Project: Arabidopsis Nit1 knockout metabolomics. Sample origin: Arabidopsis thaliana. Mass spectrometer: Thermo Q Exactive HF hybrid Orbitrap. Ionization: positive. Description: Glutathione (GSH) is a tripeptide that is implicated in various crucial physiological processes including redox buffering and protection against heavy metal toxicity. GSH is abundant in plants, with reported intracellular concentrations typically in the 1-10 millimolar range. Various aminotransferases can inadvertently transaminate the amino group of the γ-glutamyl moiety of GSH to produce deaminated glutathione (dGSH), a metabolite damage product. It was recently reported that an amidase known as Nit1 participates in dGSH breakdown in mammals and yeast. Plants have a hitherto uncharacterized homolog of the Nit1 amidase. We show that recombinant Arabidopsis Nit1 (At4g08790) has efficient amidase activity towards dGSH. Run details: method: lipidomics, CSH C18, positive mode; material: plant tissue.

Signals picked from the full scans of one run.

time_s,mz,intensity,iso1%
381,144.1749,4.8e5,-
381,436.3424,3.4e5,-
382,214.1090,3.3e5,-
382,214.0316,3.2e5,-
382,214.1015,1.0e6,-
383,226.9515,3.2e5,-
383,198.1770,2.9e5,-
383,413.2668,1.1e6,25
383,536.6142,3.4e5,40
384,601.5194,3.8e5,47
384,230.1405,3.1e5,-
384,371.2410,3.1e5,-
384,878.6702,1.9e6,51
384,856.6887,1.4e6,58
384,657.4866,8.4e5,30
384,664.5899,6.9e5,37
384,339.2902,2.9e5,-
385,830.6727,9.3e5,57
385,214.1056,5.9e5,-
385,192.1387,3.3e5,-
385,794.5685,1.7e6,50
385,852.6547,1.5e6,48
385,216.0947,1.0e6,-
385,816.5497,6.8e5,44
385,194.1214,4.3e5,-
385,146.0636,3.1e5,-
385,447.3478,3.0e5,-
385,866.6656,7.1e5,56
385,214.0327,3.3e5,-
385,578.5304,3.0e5,46
386,442.4049,2.9e6,35
386,840.6494,9.9e5,46
386,798.6022,6.5e5,43
386,892.6091,5.9e5,48
386,769.4874,5.4e5,46
386,585.5013,3.9e5,-
386,914.5876,3.6e5,-
386,979.6856,3.2e5,-
386,1023.7141,2.9e5,-
386,891.5656,1.0e6,-
